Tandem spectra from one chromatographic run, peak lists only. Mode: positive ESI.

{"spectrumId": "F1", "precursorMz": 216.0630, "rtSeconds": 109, "peakList": [[216.0660,100],[174.9560,26],[212.0136,24],[143.9996,19],[172.9911,17],[183.0202,17],[203.0263,17],[193.0067,16],[130.9989,8]]}

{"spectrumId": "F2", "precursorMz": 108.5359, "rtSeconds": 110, "peakList": [[87.0040,100],[96.0100,56],[99.0138,20],[104.0158,20]]}

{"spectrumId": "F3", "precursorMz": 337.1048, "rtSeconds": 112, "peakList": [[337.1028,100],[303.0633,13],[291.0552,12],[229.2658,11],[301.1749,11],[120.0114,10],[264.9548,10],[311.0944,9],[303.0357,9],[330.1009,9],[185.9797,8],[208.1058,8],[261.9940,7],[310.9452,7],[335.2442,7],[179.1042,7],[196.9767,7],[202.9947,6],[315.9448,5],[325.0926,5]]}

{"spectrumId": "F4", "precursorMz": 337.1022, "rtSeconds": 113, "peakList": [[162.0497,100],[237.0365,82],[258.9309,77],[285.9782,77],[160.0044,64],[211.0637,64],[211.0262,57],[169.0613,48],[292.9634,48],[91.0534,45],[151.0164,45],[313.9886,45],[154.9803,43],[235.0455,43],[281.0530,43],[232.9201,41],[200.8503,39],[228.0235,39],[261.9184,36],[280.0000,34],[192.9834,25]]}

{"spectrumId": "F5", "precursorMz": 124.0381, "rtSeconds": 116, "peakList": [[124.0392,100],[80.0520,16]]}

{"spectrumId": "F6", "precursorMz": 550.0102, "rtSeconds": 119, "peakList": [[526.9916,100],[526.5131,49],[115.9591,28],[133.9696,25],[519.5020,17],[544.5042,16],[526.7589,15],[246.9153,15],[131.9739,14],[455.0039,13],[537.9853,13],[177.1134,12],[457.7291,12],[517.3828,11],[528.9803,11],[293.2030,11],[182.9501,10],[84.0435,10],[518.5297,10],[538.5041,10],[341.9304,10],[211.1195,9]]}

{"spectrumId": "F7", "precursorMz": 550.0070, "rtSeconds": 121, "peakList": [[526.9923,100],[526.5156,41],[527.4984,32],[526.9537,20],[533.3419,18],[528.4854,18],[250.9105,18],[321.9375,17],[537.9902,16],[237.0144,15],[502.3870,14],[117.9577,13],[387.2563,13],[527.0430,13],[180.0838,13],[539.5087,13],[115.9643,13],[246.9211,12],[469.9915,12],[534.1770,12],[161.0045,11],[273.0656,11]]}

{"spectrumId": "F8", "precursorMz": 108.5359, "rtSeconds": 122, "peakList": [[87.0069,100],[96.0002,87],[99.0096,80],[105.0152,73],[95.0309,62],[95.0100,56]]}

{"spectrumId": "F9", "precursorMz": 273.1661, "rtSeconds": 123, "peakList": [[273.1661,100],[123.0328,13],[193.0023,10],[230.0186,9],[95.0492,7],[237.2256,7],[139.1084,7],[195.0913,6],[267.0163,6],[81.0665,6],[137.1326,6],[230.9572,5],[228.0450,4]]}

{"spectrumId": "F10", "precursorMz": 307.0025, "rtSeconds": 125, "peakList": [[148.1166,100],[130.0856,75],[218.9988,75],[295.0226,68],[305.1395,63],[178.0492,60],[260.9879,55],[116.9968,53],[119.0123,53],[272.0251,53],[147.1129,50],[191.0047,45],[198.0584,45],[237.0294,45],[255.0435,45],[202.9235,43],[282.0282,40],[201.9716,38],[223.0435,38],[215.0237,35],[305.2296,33]]}

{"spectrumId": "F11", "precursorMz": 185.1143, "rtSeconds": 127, "peakList": [[185.1149,100],[163.1159,12],[178.9753,9],[160.9705,8],[181.9582,8],[142.9660,7],[143.9855,6],[157.9778,6],[170.0709,6],[118.9871,5],[162.0075,5],[161.9673,4],[181.0153,4],[159.9691,4],[156.0261,4],[160.9536,4]]}

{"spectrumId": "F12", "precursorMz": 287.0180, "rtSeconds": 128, "peakList": [[285.1301,100],[156.0125,39],[285.0171,24],[287.0203,15],[130.0132,6],[108.0406,6],[214.1610,6],[110.9760,6],[113.0589,6],[132.0066,5],[211.1293,5],[285.0795,5],[265.0469,5],[266.1314,5],[158.0052,5],[213.0321,5],[107.0687,4],[92.0539,4],[157.0067,4],[271.1470,4],[165.0904,3],[285.2042,3]]}

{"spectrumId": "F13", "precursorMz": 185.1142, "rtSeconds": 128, "peakList": [[185.1144,100],[163.1151,14],[117.9776,9],[119.9724,7],[156.0152,7],[163.9335,7],[125.9767,6],[159.9483,6],[141.9537,6],[163.0932,6],[125.0941,5],[162.9684,5],[168.1101,5],[182.1290,5],[117.9548,4],[181.9462,4],[160.9681,4],[162.0087,4],[128.9480,3],[125.9573,3]]}

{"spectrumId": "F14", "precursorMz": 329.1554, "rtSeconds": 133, "peakList": [[329.1565,100],[301.0138,20],[241.1156,18],[309.0103,17],[227.9014,16],[302.0714,15],[148.0650,14],[310.2246,14],[84.9608,13],[183.0320,13],[254.9496,13],[269.1272,13],[275.9760,13],[231.0733,11],[149.0545,10],[321.1185,10],[196.0054,9],[235.1139,9],[254.8814,9],[266.9366,9],[151.9591,9],[327.1901,9]]}

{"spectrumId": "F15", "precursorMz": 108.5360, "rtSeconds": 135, "peakList": [[98.5112,100],[87.6606,14],[105.0163,12],[97.5137,10],[77.9937,8],[100.1095,5]]}

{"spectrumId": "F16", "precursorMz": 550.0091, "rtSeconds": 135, "peakList": [[526.9923,100],[133.9696,37],[528.5020,34],[175.9901,31],[115.9593,27],[527.4828,25],[527.9901,23],[247.9317,23],[526.5189,18],[248.0134,17],[131.9738,16],[536.9928,16],[458.9281,15],[525.9369,15],[525.9908,14],[210.9428,14],[496.4561,14],[519.0071,14],[526.4882,14],[291.9438,13],[310.9077,13],[470.9472,13]]}

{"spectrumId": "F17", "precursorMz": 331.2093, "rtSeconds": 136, "peakList": [[331.2123,100],[130.0830,20],[329.1965,12],[230.0523,11],[308.1133,10],[306.1544,9],[163.9520,9],[249.0669,9],[315.2728,9],[329.1464,9],[295.2068,8],[206.9767,8],[302.1485,7],[285.0577,7],[201.1641,6],[208.9001,6],[222.9398,6],[257.0918,6],[142.9468,6],[149.0653,5],[141.1614,5],[165.0913,5]]}

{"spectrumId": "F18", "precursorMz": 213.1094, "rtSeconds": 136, "peakList": [[213.1132,100],[84.9372,13],[170.9991,13],[162.0042,12],[167.0188,12],[143.9942,12],[173.0096,11],[154.0456,10],[195.0316,10],[189.1590,10],[125.9567,8],[125.9882,8],[191.1461,7],[111.0799,7],[185.0212,5]]}

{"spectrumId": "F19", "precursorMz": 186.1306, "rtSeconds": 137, "peakList": [[163.1167,100],[186.1297,35],[181.1252,23],[127.0957,16],[164.0604,15],[121.0689,14],[134.9687,11],[137.0551,11],[107.0516,10],[117.9814,10],[183.0183,10],[140.9953,9],[148.9525,9],[161.9686,9],[93.0338,9],[159.9652,9],[81.0684,8],[182.1275,8],[163.9674,7],[145.0847,7],[157.9677,7],[157.9872,7]]}

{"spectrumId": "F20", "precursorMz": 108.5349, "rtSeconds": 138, "peakList": [[98.5126,100],[87.0039,22],[97.5129,18],[86.0080,12],[85.5787,4]]}

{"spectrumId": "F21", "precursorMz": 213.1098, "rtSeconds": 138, "peakList": [[213.1079,100],[125.9896,16],[149.9423,14],[165.0132,9],[97.0647,8],[144.9872,8],[205.0370,8],[169.0536,7],[191.0225,7],[182.9173,7],[102.9664,7],[170.0458,6],[143.9954,6],[84.9588,5],[143.0583,5],[162.0052,5],[190.0056,3]]}

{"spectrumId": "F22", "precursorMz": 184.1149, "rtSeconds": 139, "peakList": [[156.1392,100],[184.1129,87],[161.0996,68],[159.9692,56],[179.1070,49],[131.9737,33],[77.0050,22],[143.0914,18],[177.9830,17],[102.0900,16],[141.9638,16],[180.0117,15],[115.0594,13],[97.9681,12],[91.9091,12],[145.1034,12],[181.0378,11],[181.1245,11],[75.0243,11],[118.9396,10],[148.0737,10],[90.9470,9]]}

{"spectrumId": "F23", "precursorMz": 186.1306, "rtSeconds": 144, "peakList": [[163.1163,100],[186.1297,56],[181.1243,51],[127.0934,21],[164.0428,12],[164.1112,12],[75.0258,12],[77.0070,11],[113.9419,11],[117.9822,10],[161.9916,10],[125.9837,10],[163.9419,10],[118.9459,9],[181.9568,9],[183.0229,9],[145.9425,9],[142.0031,8],[145.1035,8],[180.9545,8],[85.1008,8],[130.0821,8]]}

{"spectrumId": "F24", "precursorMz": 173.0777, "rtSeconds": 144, "peakList": [[173.0774,100],[150.0137,60],[149.9437,39],[131.9288,23],[130.0367,14],[170.0465,12],[132.0066,11],[161.0540,11],[104.0051,10],[168.0208,10],[133.9763,9],[169.9452,9],[154.9653,8],[151.9182,8],[167.9572,8],[151.9325,8],[149.9765,7]]}

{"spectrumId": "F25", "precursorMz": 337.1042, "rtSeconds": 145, "peakList": [[337.1070,100],[299.1325,18],[327.0897,14],[335.0937,13],[149.0073,13],[266.0797,13],[293.0575,13],[186.9016,12],[263.1158,12],[276.8836,12],[222.8895,10],[231.0188,10],[321.1010,10],[206.0290,9],[331.2007,9],[335.0400,9],[201.0099,9],[268.9086,9],[335.1218,9],[329.2036,8],[237.0926,7],[283.9817,7]]}

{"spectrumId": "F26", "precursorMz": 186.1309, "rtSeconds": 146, "peakList": [[163.1159,100],[186.1327,55],[145.1053,24],[181.1264,24],[163.0066,21],[117.9775,13],[164.0585,13],[163.0744,11],[181.9804,11],[149.0005,9],[131.9760,9],[137.0427,9],[161.9714,9],[169.0170,8],[75.0263,8],[127.0808,8],[132.9962,8],[146.9912,7],[164.1128,7],[127.0954,7],[135.9478,7],[121.0615,5]]}

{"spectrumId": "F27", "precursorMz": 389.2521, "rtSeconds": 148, "peakList": [[389.2506,100],[387.2402,45],[149.0211,11],[347.1177,9],[317.8830,9],[365.2040,8],[387.3551,8],[127.0753,8],[246.1327,8],[135.0396,7],[343.0331,6],[350.1079,6],[300.9244,6],[114.9659,6],[156.8929,6],[254.9960,6],[198.0260,5],[216.9956,5],[226.9567,5],[277.0408,5],[183.0132,5],[320.9505,5]]}

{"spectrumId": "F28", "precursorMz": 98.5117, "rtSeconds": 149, "peakList": [[98.5117,100],[87.0039,62],[96.5093,14],[77.9988,10],[88.0252,5]]}

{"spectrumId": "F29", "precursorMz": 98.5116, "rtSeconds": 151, "peakList": [[87.0033,100],[86.0018,31]]}

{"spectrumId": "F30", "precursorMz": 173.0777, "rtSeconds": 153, "peakList": [[173.0773,100],[150.0110,37],[132.0020,22],[169.9447,10],[93.0735,9],[127.9790,9],[150.0728,9],[149.8926,7],[149.9329,6],[167.9461,6],[113.0949,5],[131.9186,5],[166.9813,5],[148.9819,5],[166.9999,5],[104.0098,3]]}

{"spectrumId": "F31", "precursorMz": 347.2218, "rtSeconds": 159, "peakList": [[347.2270,100],[329.2117,20],[329.0317,17],[143.0858,15],[241.0839,13],[276.1894,12],[153.0941,10],[113.1337,9],[206.9746,9],[337.1776,9],[294.1957,9],[143.0561,8],[286.9334,8],[338.9053,8],[345.2766,8],[101.0597,8],[274.0556,8],[312.2026,8],[220.1261,8],[345.1568,8],[121.0668,7],[185.1319,7]]}

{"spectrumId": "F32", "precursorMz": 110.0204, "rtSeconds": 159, "peakList": [[87.0030,100],[96.0097,32],[99.0093,32],[86.0066,17],[90.9016,7],[95.0098,6],[99.9450,5]]}

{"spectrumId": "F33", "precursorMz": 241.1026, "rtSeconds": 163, "peakList": [[241.1055,100],[214.0511,12],[165.0337,9],[135.0787,7],[146.9964,7],[225.1461,5],[154.9698,4],[159.0951,4]]}

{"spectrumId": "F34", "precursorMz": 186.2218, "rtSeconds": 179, "peakList": [[186.2238,100],[180.0184,12],[74.9536,11],[85.0991,10],[175.9683,9],[177.9848,8],[115.9536,8]]}

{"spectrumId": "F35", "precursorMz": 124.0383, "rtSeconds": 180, "peakList": [[124.0406,100],[100.0300,7],[113.9634,6],[77.0049,5],[90.9435,4]]}

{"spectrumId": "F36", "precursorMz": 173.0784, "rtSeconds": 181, "peakList": [[173.0769,100],[150.0142,49],[132.0049,36],[131.9253,26],[149.9406,22],[168.0091,11],[89.0384,10],[84.0880,9],[122.0211,7],[165.0084,7],[133.9221,6],[82.0723,5],[167.9358,5],[131.9075,5]]}

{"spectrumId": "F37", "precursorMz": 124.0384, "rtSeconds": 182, "peakList": [[124.0393,100],[97.0657,6],[96.0477,4]]}

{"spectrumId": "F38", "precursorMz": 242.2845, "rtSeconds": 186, "peakList": [[242.2814,100],[105.0346,11],[209.9156,11],[219.1340,9],[164.0161,9],[219.0502,9],[113.1323,8],[176.9830,6],[217.0316,6]]}

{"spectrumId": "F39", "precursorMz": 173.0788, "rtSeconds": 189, "peakList": [[173.0781,100],[150.0148,45],[132.0035,27],[131.9305,22],[149.9407,19],[125.9855,18],[157.0054,14],[87.1001,14],[148.0027,13],[167.0322,12],[104.0084,11],[99.0061,11],[151.9366,10],[138.0887,10],[122.0253,9],[167.0780,8],[100.9914,6],[151.1152,6],[84.9546,6],[150.9674,5]]}

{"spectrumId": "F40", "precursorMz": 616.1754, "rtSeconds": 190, "peakList": [[616.1770,100],[557.1635,44],[498.1500,26],[558.1677,15],[497.1458,9],[499.1493,8],[614.1790,6],[559.1589,5],[372.9197,5],[573.9973,3],[483.1187,3],[437.1869,3],[555.1636,3],[203.1115,3],[220.9657,3],[558.0389,3],[182.9658,3],[333.9195,3],[457.0091,3],[421.9335,2],[119.0841,2],[400.4733,2]]}

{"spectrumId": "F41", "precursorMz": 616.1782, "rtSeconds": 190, "peakList": [[616.1741,100],[557.1666,50],[498.1496,24],[558.1694,16],[499.1565,13],[497.1399,7],[614.1856,7],[483.1201,6],[559.1691,5],[555.1693,4],[482.1215,4],[543.1419,4],[484.1238,3],[498.4283,2],[469.1114,2],[486.1463,2],[558.0716,2],[496.1395,2],[557.2273,2],[556.1659,2],[451.1413,2],[498.2132,2]]}

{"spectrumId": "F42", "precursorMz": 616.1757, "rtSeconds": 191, "peakList": [[616.1780,100],[557.1609,31],[498.1469,16],[558.1682,11],[499.1532,10],[614.1815,8],[497.1471,4],[559.1561,3],[496.1512,3],[483.1280,3],[556.9924,1],[528.1301,1],[496.1162,1],[500.1520,1],[555.1678,1],[437.1670,1],[484.1382,1],[558.0879,1],[541.4321,1],[584.2835,1],[307.0572,1],[556.1881,1]]}

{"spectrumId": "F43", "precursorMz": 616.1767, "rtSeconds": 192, "peakList": [[616.1766,100],[557.1621,23],[498.1501,16],[558.1656,9],[614.1835,6],[497.1463,4],[499.1554,4],[496.1609,3],[483.1284,2],[559.1711,2],[500.1342,2],[555.1710,2],[557.1003,2],[470.9966,1],[484.1309,1],[483.0718,1],[544.1630,1],[532.0211,1],[496.1266,1],[556.1614,1],[482.1127,1],[496.2323,1]]}

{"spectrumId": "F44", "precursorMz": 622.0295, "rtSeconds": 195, "peakList": [[622.0292,100],[619.1815,10],[243.9336,9],[349.9739,7],[457.3956,7],[559.1651,7],[244.9194,7],[228.9077,6],[536.9177,6],[274.9366,6],[572.0032,6],[560.1938,6],[499.1694,6],[498.9530,5],[619.0150,5],[415.9886,5],[419.8719,5],[270.9475,5],[354.9614,5],[414.0198,5],[457.9109,5],[618.6024,5]]}

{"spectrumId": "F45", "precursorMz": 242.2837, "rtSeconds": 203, "peakList": [[84.0176,100],[127.0532,100],[225.9905,79],[160.0832,71],[199.0050,63],[195.0210,53],[223.0753,53],[212.9786,45],[85.0963,34],[240.0322,32]]}

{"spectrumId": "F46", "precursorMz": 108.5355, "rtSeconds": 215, "peakList": [[96.0070,100],[87.0039,70],[86.0089,49],[105.0153,36],[85.0071,28],[77.0021,24]]}

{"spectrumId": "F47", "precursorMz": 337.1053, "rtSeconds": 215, "peakList": [[337.1043,100],[335.2218,7],[315.0802,6],[211.0007,5],[176.2104,5],[85.1028,5],[270.2741,4],[318.2852,4],[335.4166,4],[169.1958,3],[210.0973,3],[184.9874,3],[194.1978,3],[321.1680,3],[335.1897,3],[100.9872,3],[195.0557,3],[160.9944,2],[274.8819,2],[299.1091,2],[232.9508,2],[313.1095,2]]}

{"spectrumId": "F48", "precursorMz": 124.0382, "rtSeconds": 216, "peakList": [[124.0388,100],[120.9998,7],[99.9528,6],[100.0321,4]]}

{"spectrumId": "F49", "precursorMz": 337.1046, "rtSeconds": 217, "peakList": [[337.1053,100],[241.0717,12],[293.0527,10],[146.9384,10],[247.9594,10],[305.9731,9],[238.9921,8],[277.9180,8],[123.0419,8],[151.0093,8],[220.9692,8],[162.8584,7],[335.2184,7],[199.9751,7],[238.8209,6],[245.0534,6],[271.1969,6],[309.9645,5],[333.8176,5],[248.9714,5],[247.0827,5],[175.1532,4]]}

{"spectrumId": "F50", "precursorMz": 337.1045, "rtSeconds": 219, "peakList": [[337.1032,100],[253.9718,12],[296.1785,11],[294.9901,11],[239.0441,10],[301.0304,9],[282.0329,8],[141.0058,8],[331.2141,8],[335.1872,8],[270.9542,7],[100.9912,7],[262.9003,7],[148.8892,7],[121.1004,6],[179.1058,6],[122.0507,6],[332.8802,6],[310.1655,6],[253.8880,5],[335.2217,5],[286.8575,5]]}

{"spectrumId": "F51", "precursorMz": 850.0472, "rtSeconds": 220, "peakList": [[808.0019,100],[850.0472,55],[809.0096,8],[784.9286,8],[659.4625,6],[488.9250,6],[471.9615,6],[551.9787,5],[583.9684,5],[745.4772,5],[245.9362,5],[319.9458,5],[359.9578,5],[424.4236,5],[532.7361,5],[589.8433,5],[543.9611,5],[606.7872,5],[725.8531,5],[184.0587,4],[259.9625,4],[301.9707,4]]}

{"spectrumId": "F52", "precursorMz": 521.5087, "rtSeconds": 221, "peakList": [[184.0741,100],[498.4917,22],[507.5114,21],[498.4512,7],[321.9283,7],[385.2745,7],[246.9720,6],[472.5124,6],[500.0411,6],[188.1486,6],[336.0500,6],[274.8853,5],[456.8390,5],[185.0840,5],[247.9343,5],[420.9614,5],[368.9183,5],[274.9076,5],[290.9821,5],[297.0836,4],[327.0308,4],[469.0015,4]]}

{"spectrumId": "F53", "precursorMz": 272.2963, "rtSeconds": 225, "peakList": [[272.2924,100],[222.9670,16],[139.0435,13],[176.0629,13],[174.9804,12],[176.9388,9],[164.9193,7],[208.9654,7],[258.0783,6],[183.9979,6],[209.9563,6],[126.0968,6],[207.0711,5],[196.8908,5],[230.0003,4],[255.0179,4],[268.9469,4],[110.0571,3]]}

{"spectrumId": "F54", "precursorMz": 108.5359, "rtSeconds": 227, "peakList": [[86.0058,100],[96.0100,60],[86.9883,48],[84.0131,46],[87.0006,46],[81.0447,44],[101.0016,21]]}

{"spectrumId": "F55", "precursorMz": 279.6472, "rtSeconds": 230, "peakList": [[184.0703,100],[154.9379,39],[166.0595,39],[209.9854,37],[98.9846,35],[198.9681,28],[174.0482,26],[112.0860,24],[86.1007,23],[131.0060,23],[142.0728,22],[255.0087,21],[269.1562,21],[228.9663,20],[234.1394,20],[134.0315,20],[221.0780,18],[238.9279,18],[112.9727,17],[213.9227,17],[181.0272,17],[265.0079,17]]}

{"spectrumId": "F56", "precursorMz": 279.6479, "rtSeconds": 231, "peakList": [[184.0732,100],[180.9582,43],[216.9780,40],[104.1071,36],[228.9762,34],[236.9894,31],[152.1508,24],[136.9371,21],[171.0014,21],[203.1846,20],[270.0420,20],[83.0829,19],[244.0237,18],[263.1985,18],[187.1075,17],[243.0096,17],[124.9993,17],[131.0059,17],[210.9681,17],[118.9257,16],[184.0189,16],[214.8748,15]]}

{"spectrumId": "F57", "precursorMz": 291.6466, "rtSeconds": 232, "peakList": [[184.0753,100],[198.9668,70],[104.1052,66],[130.9980,64],[124.9981,57],[216.9730,51],[280.8874,49],[167.0415,45],[279.0216,43],[149.1293,38],[105.0035,36],[150.0555,36],[218.0107,36],[95.0865,35],[109.1048,35],[132.9950,35],[154.9414,35],[185.0692,35],[264.0823,35],[128.0754,31],[149.0123,31],[269.1511,31]]}

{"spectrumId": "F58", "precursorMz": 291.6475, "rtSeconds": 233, "peakList": [[216.9781,100],[266.8898,72],[158.0403,65],[257.9617,61],[192.8716,57],[274.8930,52],[180.9593,48],[203.9154,48],[104.1036,46],[149.9411,46],[136.9306,43],[248.1932,43],[220.9101,33],[249.0779,33],[284.9603,28]]}

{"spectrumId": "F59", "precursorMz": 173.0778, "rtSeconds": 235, "peakList": [[173.0768,100],[150.0117,36],[149.9398,34],[143.9715,12],[154.9994,12],[130.9685,11],[150.9314,11],[131.9282,10],[146.9882,9],[100.9890,9],[147.9888,9],[131.9089,9],[155.9596,9],[149.9690,7],[156.0775,7],[167.9509,7],[154.0358,7],[118.9189,6],[162.0018,5]]}

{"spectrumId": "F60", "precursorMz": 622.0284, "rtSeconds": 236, "peakList": [[622.0294,100],[413.9753,13],[269.9339,8],[571.4665,8],[319.2432,8],[372.8867,7],[186.9656,7],[446.1691,7],[184.9684,6],[292.9484,6],[454.0353,5],[142.0212,5],[212.9210,5],[603.4887,5],[479.3832,5],[145.0157,5],[228.9727,5],[339.0102,5],[535.9764,5],[243.9422,5],[291.9987,5],[540.0024,5]]}

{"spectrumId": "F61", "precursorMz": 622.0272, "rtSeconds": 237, "peakList": [[622.0298,100],[393.9756,11],[540.0137,8],[331.9521,7],[243.9421,6],[475.9854,5],[579.9266,5],[477.9850,5],[517.5491,5],[535.2688,5],[104.1007,5],[180.9676,5],[469.0561,5],[502.9157,5],[338.9921,5],[287.9373,5],[540.8804,5],[228.9225,4],[290.8498,4],[372.9863,4],[395.4695,4],[235.1550,4]]}

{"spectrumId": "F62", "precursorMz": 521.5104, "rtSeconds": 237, "peakList": [[184.0725,100],[146.9823,93],[507.4994,79],[518.3145,52],[519.3274,49],[104.1056,35],[314.2827,29],[86.0962,29],[498.4868,26],[498.9977,24],[460.2687,21],[489.8799,20],[157.0117,19],[496.3714,19],[313.2707,19],[462.9766,18],[411.9291,16],[264.9626,15],[339.9348,15],[337.2770,15],[418.2170,15],[362.8057,14]]}

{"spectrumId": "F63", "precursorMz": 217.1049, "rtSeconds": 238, "peakList": [[217.1035,100],[207.9209,15],[183.0794,11],[195.0411,11],[125.0164,10],[174.9870,10],[165.0512,9],[188.0044,8],[174.9469,8],[128.9830,7],[211.9976,7],[192.9764,6],[189.0042,5]]}

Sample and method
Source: Mus musculus
Acquired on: Bruker impact HD (Q-TOF)
Preparation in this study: Untargeted LC-MS/MS on a Bruker impact HD Q-TOF of extracts from maternal and fetal tissues, serum, urine, feces and cecal content.
Sample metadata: time: embryonic day 17.5
Data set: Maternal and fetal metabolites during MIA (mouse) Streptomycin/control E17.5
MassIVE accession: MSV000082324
